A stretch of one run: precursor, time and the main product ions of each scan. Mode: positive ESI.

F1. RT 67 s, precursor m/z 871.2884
145.0320 [9] 162.0585 [25] 291.1009 [100] 292.1039 [14] 293.0988 [7]

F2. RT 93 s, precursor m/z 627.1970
120.0817 [10] 166.0852 [10] 204.0292 [5] 240.0521 [14] 295.1262 [9] 333.0756 [16] 334.0851 [5] 351.0859 [100] 352.0900 [28] 353.0880 [6] 369.0944 [27] 374.1060 [5] 462.1200 [8] 498.1518 [15] 499.1688 [5] 524.1063 [5] 542.0073 [9] 554.1121 [7] 560.0167 [5] 623.0309 [9] 624.0309 [89] 625.0366 [20] 627.1985 [22]

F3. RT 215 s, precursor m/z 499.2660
70.0665 [19] 86.0978 [61] 102.0557 [26] 126.0559 [13] 129.0669 [51] 129.1021 [15] 133.0611 [93] 147.0773 [17] 157.0963 [16] 185.0924 [31] 185.1661 [94] 195.1156 [40] 197.1291 [22] 199.1089 [17] 213.1612 [43] 214.1634 [12] 215.1449 [12] 227.1035 [38] 229.1199 [11] 230.1164 [13] 240.0985 [49] 241.0844 [13] 243.1339 [16] 245.1866 [12] 246.1460 [22] 258.1090 [36] 296.1273 [11] 296.1599 [31] 324.1574 [100] 325.1603 [19] 342.1988 [16] 409.2455 [21] 411.1870 [25] 429.2354 [21] 437.2404 [20] 455.2121 [13]

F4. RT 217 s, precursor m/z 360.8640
70.0663 [11] 84.0444 [5] 84.0820 [10] 103.0537 [8] 120.0815 [100] 121.0851 [11] 129.1029 [32] 183.1154 [9] 186.1241 [13] 199.1089 [15] 201.1240 [12] 227.1042 [13] 258.1456 [7]

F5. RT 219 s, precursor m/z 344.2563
72.0824 [17] 86.0974 [100] 87.1004 [7] 132.1015 [11] 177.0544 [4] 185.1655 [81] 186.1691 [7] 213.1611 [11] 231.1714 [23]

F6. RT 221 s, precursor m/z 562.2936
104.0538 [11] 130.0864 [5] 175.1084 [11] 185.0925 [20] 203.1033 [13] 229.1555 [100] 230.1589 [14] 316.1337 [5] 360.1967 [7]

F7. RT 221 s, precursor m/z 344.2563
72.0820 [20] 84.0802 [5] 86.0975 [100] 87.1009 [7] 129.1042 [8] 132.1025 [14] 185.1658 [80] 186.1679 [9] 213.1599 [13] 231.1699 [20]

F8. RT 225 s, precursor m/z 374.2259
70.0693 [12] 84.0459 [17] 84.0847 [9] 86.0971 [16] 91.0560 [7] 101.0735 [9] 110.0731 [38] 115.0868 [10] 119.0497 [10] 129.1031 [95] 130.1042 [11] 132.1007 [15] 136.0763 [100] 137.0750 [8] 142.1236 [28] 147.0465 [13] 169.1345 [13] 176.1191 [6] 183.1492 [9] 195.1121 [9] 210.1661 [12] 226.1192 [11] 226.1534 [11] 229.1389 [8] 231.1265 [26] 238.1604 [10] 243.1355 [7] 247.1423 [7] 251.1557 [7] 254.1552 [11] 256.1641 [12] 275.1391 [9] 292.1646 [27] 330.1919 [6] 335.2238 [8] 340.1953 [24]

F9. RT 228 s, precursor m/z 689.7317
70.0663 [6] 84.0806 [5] 86.0956 [5] 129.1033 [14] 130.0479 [7] 147.0770 [21] 173.1289 [28] 198.1245 [4] 201.1234 [11] 216.0990 [6] 216.1369 [7] 226.1216 [11] 227.1046 [13] 233.1273 [7] 244.1300 [100] 245.1337 [10] 261.1262 [5] 354.2157 [8] 356.1917 [4] 398.2101 [4] 407.1932 [6] 425.2511 [8] 470.7757 [5] 503.2520 [6] 504.2504 [7] 514.2852 [4] 514.7833 [4] 524.3254 [12] 631.3483 [5] 643.3857 [6]

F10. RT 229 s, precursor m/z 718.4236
70.0663 [6] 86.0971 [4] 147.0768 [16] 169.1342 [33] 185.1652 [23] 197.1285 [19] 198.1268 [5] 213.1612 [18] 226.1201 [13] 227.1030 [5] 244.1307 [100] 245.1331 [14] 310.2137 [11] 354.2128 [14] 407.1964 [4] 425.2535 [11] 496.3281 [4] 504.2478 [14] 505.2498 [5] 514.2852 [17] 514.7854 [10] 524.3240 [21] 525.3273 [7] 612.3489 [12] 612.8484 [12] 621.3732 [7]

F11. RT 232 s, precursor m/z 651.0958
70.0656 [16] 84.0816 [13] 102.0562 [4] 110.0716 [7] 115.0879 [5] 120.0832 [7] 129.1030 [94] 130.1058 [7] 136.0763 [13] 166.0874 [11] 169.1350 [22] 170.1367 [4] 173.0934 [4] 181.0979 [9] 197.1307 [10] 201.0890 [11] 203.0874 [7] 209.0945 [5] 217.1350 [6] 226.1563 [34] 227.1582 [5] 228.1720 [11] 231.1238 [6] 233.1278 [4] 245.1287 [7] 261.1234 [8] 263.1402 [100] 264.1439 [18] 266.1621 [9] 286.1417 [8] 326.1728 [13] 332.1286 [5] 357.1783 [6] 357.2177 [10] 489.2364 [6] 630.3344 [5]

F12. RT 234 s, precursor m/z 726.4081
70.0661 [16] 72.0824 [10] 86.0978 [15] 129.1030 [12] 130.0509 [39] 147.0770 [64] 169.1348 [93] 170.1366 [10] 183.1514 [17] 185.1660 [100] 186.1685 [12] 197.1294 [51] 198.1276 [18] 211.1452 [13] 213.1602 [42] 226.1197 [58] 233.1298 [18] 243.1450 [10] 310.2141 [17] 354.2162 [43] 356.1949 [21] 357.2146 [25] 407.2445 [15] 425.2539 [50] 426.2570 [10] 480.2246 [10] 492.7527 [12] 496.3269 [15] 524.3236 [48] 525.3239 [18] 621.3757 [23] 655.3534 [11] 655.6898 [15] 656.0223 [14] 706.3624 [13] 720.4434 [16]

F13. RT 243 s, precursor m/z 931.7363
86.0975 [48] 148.0594 [65] 171.1122 [38] 181.0981 [29] 198.0874 [25] 199.1070 [46] 203.0853 [80] 247.1286 [100] 294.1855 [28] 316.1680 [36] 369.1775 [32] 387.1871 [29] 441.2306 [48] 449.7315 [23] 512.2726 [30] 611.3406 [25] 674.3672 [30] 701.7105 [34] 702.0449 [40] 702.3810 [28] 707.7167 [70] 708.0519 [69] 708.3853 [31] 739.4085 [26] 739.7426 [28] 745.7410 [28] 758.3941 [27] 769.0894 [34] 769.4214 [28] 797.9333 [43] 798.4356 [52] 860.1188 [62] 860.4553 [64] 860.7896 [50] 861.1219 [26] 898.4524 [37]

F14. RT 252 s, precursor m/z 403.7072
70.0663 [14] 120.0807 [100] 121.0833 [11] 141.1010 [11] 169.0955 [15] 217.1341 [17] 219.1489 [39] 220.1501 [5] 227.1018 [5] 245.1125 [33] 246.1131 [4] 247.1435 [29] 248.1465 [4] 300.1709 [6] 318.1808 [4] 365.1926 [4]

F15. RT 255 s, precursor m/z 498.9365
70.0658 [8] 84.0811 [4] 120.0802 [100] 121.0834 [10] 129.1015 [28] 141.1015 [14] 169.0964 [15] 186.1230 [15] 199.1069 [14] 217.1325 [26] 218.1357 [4] 219.1481 [38] 220.1512 [6] 227.1016 [27] 245.1272 [11] 247.1426 [16] 258.1437 [8] 276.1543 [6] 326.1693 [10] 333.1904 [5] 461.2706 [10] 462.2336 [5] 467.2545 [7]

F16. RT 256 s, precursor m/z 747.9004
120.0803 [55] 129.1012 [12] 141.1017 [13] 169.0961 [23] 186.1230 [6] 199.1080 [7] 217.1326 [51] 218.1352 [9] 219.1480 [100] 220.1522 [16] 227.1017 [20] 245.1274 [31] 247.1429 [97] 248.1455 [15] 258.1440 [7] 276.1554 [6] 316.1640 [10] 318.1797 [30] 326.1708 [21] 461.2696 [13] 467.2542 [31] 467.7556 [21] 468.2559 [7] 473.2394 [7] 540.7881 [11] 541.2898 [7] 589.3147 [44] 589.8143 [29] 590.3184 [13] 608.3375 [19] 609.3420 [7] 624.8326 [45] 625.3350 [31] 625.8378 [13] 707.4072 [10] 747.9009 [50]

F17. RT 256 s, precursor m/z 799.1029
86.0948 [16] 101.0729 [26] 120.0816 [33] 166.0849 [96] 169.1324 [100] 185.1645 [88] 197.1274 [79] 200.1028 [14] 213.1583 [62] 226.1175 [39] 237.1230 [76] 244.1284 [31] 279.1338 [15] 310.2106 [28] 341.1809 [55] 342.1852 [16] 347.1722 [23] 348.1551 [16] 354.2100 [35] 365.1844 [21] 407.2386 [14] 409.2712 [16] 425.2513 [39] 436.2294 [45] 437.2336 [14] 445.2334 [24] 524.3177 [49] 575.3150 [15] 621.3690 [18] 623.3152 [15] 649.6769 [15] 706.3587 [17] 720.4355 [29] 736.8733 [25] 737.3726 [15] 790.3740 [17]

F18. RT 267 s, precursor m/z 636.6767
86.0964 [10] 102.0557 [13] 110.0722 [24] 115.0853 [8] 155.0935 [11] 169.1330 [9] 183.1117 [8] 200.1401 [7] 201.1230 [9] 226.1191 [19] 228.1351 [12] 244.0928 [19] 249.1004 [7] 266.1238 [36] 267.1386 [11] 317.1763 [7] 322.1850 [15] 323.1463 [23] 331.1741 [20] 338.1335 [8] 355.1612 [21] 357.1766 [8] 358.1379 [9] 395.6943 [24] 396.1970 [17] 408.2370 [32] 409.2350 [11] 435.2722 [13] 436.2294 [100] 437.2350 [30] 454.2311 [7] 471.2199 [8] 533.2828 [9] 548.3538 [8] 550.3099 [9] 551.3146 [6]

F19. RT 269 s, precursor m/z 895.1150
120.0811 [17] 159.1114 [14] 187.1077 [15] 195.1111 [11] 212.1390 [18] 216.0974 [11] 226.1192 [14] 231.1694 [11] 234.1075 [12] 278.1500 [15] 295.1378 [22] 296.1588 [15] 313.1477 [15] 323.1712 [55] 367.2337 [11] 392.1933 [74] 393.1943 [21] 394.2087 [13] 395.2291 [28] 410.2023 [41] 411.2072 [12] 491.2622 [26] 509.2667 [14] 526.2714 [22] 543.3151 [19] 580.7556 [16] 640.3646 [100] 641.3686 [35] 645.3456 [11] 673.3323 [16] 685.8201 [19] 686.3262 [18] 833.3975 [11] 874.4276 [12] 882.9340 [19] 883.4392 [16]

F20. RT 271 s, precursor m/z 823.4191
120.0806 [55] 159.1118 [27] 187.1074 [17] 201.1238 [15] 212.1394 [20] 217.1326 [15] 226.1167 [18] 231.1704 [22] 245.1271 [21] 267.1498 [40] 278.1490 [19] 295.1426 [100] 296.1539 [23] 323.1716 [59] 392.1925 [79] 393.1921 [19] 394.2112 [49] 395.2277 [25] 410.2039 [47] 455.1863 [15] 465.2524 [15] 473.2104 [27] 473.7078 [14] 491.2625 [25] 526.2734 [20] 543.3081 [16] 578.2797 [35] 578.7803 [22] 583.2403 [16] 640.3646 [63] 641.3691 [27] 673.3345 [14] 725.8491 [13] 775.3881 [22] 775.8972 [35] 821.4340 [33]

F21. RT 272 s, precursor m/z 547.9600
70.0667 [5] 120.0804 [100] 121.0838 [9] 129.1016 [22] 141.1005 [7] 169.0956 [10] 186.1242 [11] 199.1063 [7] 217.1320 [26] 218.1355 [5] 219.1477 [11] 227.1018 [21] 245.1284 [14] 247.1427 [5] 258.1433 [5] 267.1491 [35] 268.1518 [9] 276.1546 [6] 295.1436 [27] 296.1465 [7] 315.1660 [5] 326.1742 [10] 333.1897 [5] 394.2135 [10] 404.2487 [5] 461.2692 [8] 467.2557 [10] 467.7576 [5]

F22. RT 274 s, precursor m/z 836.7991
120.0805 [59] 136.0752 [78] 169.1344 [46] 181.0972 [45] 185.1647 [38] 191.1174 [12] 197.1282 [34] 213.1594 [24] 219.1114 [10] 226.1178 [15] 229.1535 [89] 258.1074 [17] 264.1320 [8] 275.1022 [22] 279.1703 [37] 280.1726 [11] 292.1290 [100] 293.1325 [19] 310.2123 [25] 354.2157 [13] 404.1436 [10] 421.1707 [65] 422.1736 [13] 425.2475 [11] 524.3221 [17] 617.2900 [14] 624.8754 [35] 625.3760 [26] 625.8778 [9] 649.6817 [9] 686.3910 [8] 689.3929 [11] 689.8963 [11] 720.4297 [8] 730.3707 [18] 834.9572 [94]

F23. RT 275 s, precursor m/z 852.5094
852.5094 [100]

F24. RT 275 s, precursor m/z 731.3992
110.0719 [9] 116.0705 [18] 120.0795 [5] 143.1163 [5] 183.1494 [9] 187.1436 [100] 188.1473 [12] 211.1429 [14] 215.1388 [45] 216.1406 [6] 217.0833 [6] 223.1541 [4] 229.1555 [5] 316.1509 [5] 316.1853 [8] 326.2078 [10] 365.1927 [5] 431.2102 [8] 478.2760 [5] 494.2366 [7] 559.2379 [5] 568.8032 [4] 607.3207 [8] 608.3079 [5] 673.8685 [4] 674.3711 [6] 722.3936 [4] 731.3959 [7]

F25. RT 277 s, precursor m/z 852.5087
84.0442 [2] 86.0978 [3] 120.0804 [5] 129.1020 [3] 136.0755 [3] 165.0519 [2] 173.1328 [2] 183.1464 [3] 212.1376 [2] 213.1568 [3] 230.1129 [5] 231.0941 [2] 244.1267 [3] 245.1304 [2] 261.1218 [2] 269.1066 [2] 279.1399 [2] 295.1701 [3] 313.1529 [2] 323.1723 [2] 392.1943 [3] 409.2417 [2] 410.2009 [3] 449.2166 [2] 524.3314 [2] 526.2664 [2] 640.3601 [2] 656.3551 [3] 715.6418 [2] 732.9448 [2] 782.4683 [3] 810.4428 [2] 817.4478 [2] 818.9053 [2] 819.4025 [2] 852.5116 [100]

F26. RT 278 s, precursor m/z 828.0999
120.0800 [29] 132.1011 [26] 173.1275 [28] 201.1246 [31] 212.1395 [20] 219.1340 [82] 244.1292 [66] 269.1063 [29] 295.1389 [41] 296.1609 [21] 313.1512 [22] 323.1702 [63] 332.2171 [20] 380.1702 [34] 392.1935 [100] 393.1943 [27] 397.1656 [40] 410.2028 [75] 485.2388 [73] 485.7390 [21] 491.2575 [39] 509.2712 [29] 533.7615 [21] 673.3432 [42] 678.3297 [22] 678.6685 [31] 682.3474 [40] 682.8499 [46] 711.6940 [27] 712.3577 [25] 747.8672 [43] 748.3737 [39] 759.3300 [32] 821.4028 [69] 821.9044 [53] 822.4134 [28]

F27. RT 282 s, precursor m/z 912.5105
169.1335 [24] 197.1275 [51] 198.1313 [6] 234.1440 [6] 296.1964 [100] 297.1975 [16] 367.2692 [16] 368.2750 [4] 390.2360 [5] 395.2647 [53] 396.2688 [11] 492.3183 [6] 583.3237 [8] 714.8795 [48] 715.3812 [36] 715.8832 [20] 716.3810 [8] 846.4333 [6] 912.5107 [40]

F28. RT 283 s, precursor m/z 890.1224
120.0795 [23] 129.1033 [17] 159.0899 [15] 159.1132 [15] 201.1224 [31] 212.1412 [20] 219.1339 [55] 226.1205 [17] 278.1478 [16] 295.1404 [31] 296.1594 [20] 323.1709 [61] 382.2085 [15] 392.1928 [100] 393.1966 [28] 395.2281 [37] 410.2034 [64] 455.1889 [15] 473.2094 [23] 491.2611 [45] 509.2737 [17] 526.2693 [22] 578.2771 [31] 578.7809 [21] 583.2469 [15] 626.8041 [15] 640.3644 [27] 673.3392 [19] 773.3796 [15] 775.3962 [15] 775.8928 [22] 776.3932 [15] 840.4769 [26] 840.9130 [29] 841.4096 [31] 841.9052 [15]

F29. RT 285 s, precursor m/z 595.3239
70.0660 [22] 120.0800 [37] 129.1018 [71] 186.1231 [38] 199.1072 [44] 201.1222 [12] 217.1329 [39] 218.1365 [7] 227.1018 [100] 228.1036 [13] 245.1275 [17] 253.1650 [39] 269.1714 [8] 270.1924 [20] 276.1553 [26] 318.2049 [11] 326.1696 [46] 327.1747 [8] 333.1782 [37] 334.1809 [8] 353.7228 [8] 367.7191 [8] 374.1673 [9] 389.2673 [8] 400.2339 [15] 403.2074 [37] 403.7092 [14] 417.2587 [15] 445.2423 [9] 473.2365 [13] 480.2441 [33] 481.2472 [10] 536.3345 [23] 564.3297 [45] 565.3275 [15] 579.3125 [19]

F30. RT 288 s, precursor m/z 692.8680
86.0947 [9] 102.0556 [8] 120.0798 [100] 121.0838 [15] 129.1031 [10] 136.0732 [16] 169.0965 [10] 198.1215 [9] 199.1062 [11] 204.1344 [8] 217.1095 [7] 217.1334 [15] 219.1470 [7] 227.0979 [18] 245.1313 [19] 247.1443 [10] 267.1488 [87] 268.1513 [12] 295.1450 [85] 296.1479 [15] 298.1786 [6] 318.1803 [11] 326.1686 [30] 327.1721 [12] 351.2044 [12] 352.2066 [9] 372.1812 [10] 394.2160 [26] 395.2181 [10] 425.1961 [8] 461.2449 [8] 471.2251 [8] 473.2426 [15] 570.2902 [9] 676.3668 [41] 677.3723 [14]

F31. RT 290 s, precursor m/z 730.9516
70.0664 [8] 86.0970 [9] 169.1330 [100] 170.1368 [10] 183.1503 [12] 197.1279 [76] 198.1312 [9] 211.1448 [18] 231.1697 [24] 310.2124 [21] 311.2165 [4] 324.2282 [7] 367.2342 [12] 388.7412 [6] 404.7290 [4] 441.3076 [16] 442.3112 [5] 461.2683 [8] 496.8045 [6] 497.3068 [5] 510.8016 [24] 511.3043 [19] 511.8083 [7] 559.3286 [33] 559.8314 [22] 560.3297 [7] 601.8718 [7] 602.3740 [6] 615.8712 [39] 616.3726 [30] 616.8754 [13] 672.4136 [24] 672.9143 [19] 673.4152 [9] 711.3965 [5] 730.9515 [58]

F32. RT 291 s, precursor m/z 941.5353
136.0751 [34] 169.1334 [10] 181.0970 [22] 183.1487 [7] 197.1282 [11] 211.1439 [12] 231.1700 [14] 258.1084 [9] 275.1019 [10] 292.1288 [69] 293.1322 [11] 310.2117 [7] 324.2276 [7] 421.1717 [55] 422.1742 [13] 441.3068 [25] 615.8701 [12] 616.3718 [8] 617.2923 [13] 672.4120 [7] 730.3768 [20] 730.9518 [18] 731.3794 [8] 731.4535 [16] 731.9540 [7] 769.4096 [7] 787.3977 [8] 795.4730 [8] 795.9754 [7] 825.9526 [17] 826.4551 [16] 826.9546 [8] 882.4941 [14] 882.9958 [13] 883.4985 [8] 941.5349 [100]

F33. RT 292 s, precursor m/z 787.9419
110.0706 [5] 187.1437 [62] 188.1467 [8] 211.1442 [4] 215.1389 [28] 229.1540 [100] 230.1579 [16] 316.1872 [4] 431.2148 [7] 607.3206 [5] 787.9458 [6]

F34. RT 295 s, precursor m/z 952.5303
86.0976 [24] 120.0797 [27] 136.0762 [34] 183.1481 [22] 187.1434 [72] 197.1281 [24] 211.1441 [32] 215.1388 [48] 216.0976 [47] 217.0809 [49] 226.1172 [22] 234.1068 [76] 234.1448 [20] 242.1500 [39] 324.2273 [28] 340.1607 [41] 347.1924 [41] 431.2124 [24] 452.2903 [21] 455.2650 [22] 557.3292 [98] 558.3279 [26] 583.3179 [28] 638.3557 [33] 714.8773 [100] 715.3780 [71] 715.8834 [38] 747.8849 [23] 778.9384 [20] 797.4171 [24] 797.9195 [21] 846.4393 [37] 878.9476 [21] 879.4554 [25] 899.5114 [21] 952.5286 [71]

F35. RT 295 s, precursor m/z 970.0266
120.0815 [10] 129.1013 [10] 136.0755 [9] 197.1281 [20] 217.1339 [8] 226.1163 [11] 234.1448 [11] 245.1258 [7] 296.1965 [16] 308.1947 [7] 340.1600 [23] 342.1812 [11] 395.2661 [8] 409.2432 [9] 423.7228 [15] 453.2458 [9] 455.2596 [9] 583.3224 [15] 620.3371 [10] 638.3450 [22] 651.8315 [20] 652.3336 [20] 708.3760 [26] 708.8754 [27] 709.3724 [11] 714.8798 [100] 715.3840 [77] 715.8822 [37] 716.3883 [17] 834.4661 [12] 846.4346 [22] 847.4469 [11] 848.4446 [7] 933.5369 [15] 963.5076 [10] 964.5141 [7]

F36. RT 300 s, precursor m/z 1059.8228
136.0743 [8] 169.1330 [8] 197.1280 [17] 217.1337 [11] 234.1431 [10] 235.1440 [14] 245.1269 [8] 263.1382 [10] 296.1960 [21] 308.1967 [6] 340.1622 [9] 360.1910 [7] 395.2627 [9] 453.2433 [8] 455.2614 [8] 537.3016 [9] 583.3210 [17] 584.3248 [7] 620.3437 [10] 638.3506 [20] 639.3533 [9] 714.8806 [100] 715.3809 [74] 715.8823 [39] 716.3841 [17] 756.8989 [6] 834.4758 [6] 846.4307 [9] 887.9632 [13] 888.4679 [13] 888.9677 [6] 933.5353 [13] 934.5428 [7] 936.5002 [9] 1032.6049 [12] 1033.6099 [7]

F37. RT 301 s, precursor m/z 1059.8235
129.1033 [11] 136.0753 [17] 169.1311 [15] 197.1290 [16] 217.1345 [28] 226.1163 [16] 234.1418 [13] 235.1425 [13] 245.1245 [24] 263.1395 [16] 296.1968 [27] 326.1726 [11] 340.1588 [24] 342.1813 [12] 395.2690 [15] 409.2464 [16] 453.2455 [19] 455.2660 [18] 475.2202 [13] 527.2819 [16] 537.3034 [18] 583.3193 [30] 584.3322 [12] 620.3387 [15] 638.3485 [32] 639.3519 [12] 714.8813 [97] 715.3809 [100] 715.8815 [42] 716.3857 [13] 756.9050 [14] 887.9702 [17] 888.4583 [11] 933.5341 [16] 1032.6068 [23] 1033.6119 [11]

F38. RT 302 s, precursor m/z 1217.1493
169.1320 [15] 197.1282 [15] 200.1027 [7] 234.1444 [9] 245.1130 [40] 246.1121 [6] 296.1937 [24] 297.1989 [7] 308.1940 [8] 340.1581 [9] 342.1764 [7] 395.2657 [14] 455.2644 [12] 537.2979 [11] 583.3238 [27] 584.3284 [15] 620.3372 [12] 638.3514 [34] 639.3514 [9] 714.8810 [100] 715.3810 [78] 715.8837 [30] 716.3832 [15] 728.3939 [10] 764.4128 [7] 827.4293 [8] 834.4718 [7] 846.4345 [11] 891.4481 [8] 933.5338 [7] 1032.6047 [14] 1033.6067 [9] 1145.9526 [6] 1202.1216 [9] 1202.6290 [13] 1203.1339 [10]

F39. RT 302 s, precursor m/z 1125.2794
136.0742 [8] 197.1282 [9] 199.1079 [8] 201.1233 [7] 227.1021 [25] 308.1945 [8] 326.1700 [16] 340.1617 [13] 342.1781 [9] 344.1805 [100] 345.1830 [24] 360.1928 [14] 427.2686 [7] 455.2668 [14] 472.2376 [7] 475.2212 [8] 491.2199 [8] 537.3020 [8] 555.3311 [7] 583.3244 [56] 584.3312 [14] 585.3229 [7] 620.3430 [8] 638.3516 [19] 639.3494 [8] 708.3706 [8] 714.8810 [17] 715.3793 [15] 715.8888 [7] 834.4664 [8] 926.4935 [16] 927.4958 [7] 933.5387 [9] 1032.6051 [14] 1033.6117 [9] 1073.5338 [7]

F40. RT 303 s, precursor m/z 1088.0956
136.0750 [7] 169.1331 [9] 185.1640 [7] 197.1280 [12] 213.1593 [11] 234.1444 [5] 296.1957 [16] 308.1958 [7] 340.1611 [8] 376.2231 [8] 395.2645 [9] 409.2442 [7] 453.2463 [5] 455.2641 [5] 537.3000 [7] 583.3226 [10] 620.3413 [12] 638.3504 [17] 639.3541 [6] 714.8793 [100] 715.3810 [72] 715.8817 [36] 716.3817 [15] 834.4669 [6] 846.4364 [10] 887.9667 [5] 933.5356 [9] 934.5412 [5] 941.1820 [8] 941.5186 [6] 944.5059 [14] 945.0086 [18] 945.5065 [9] 974.2090 [6] 1032.6036 [13] 1033.6064 [6]

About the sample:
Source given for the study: food metagenome
MS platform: maXis
Method: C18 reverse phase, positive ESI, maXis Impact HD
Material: food
Extract: ethanol-water
Data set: GFOP - Food - Plate1-26;28
Tags: Food, Global FoodOmics, GFOP, Beverage
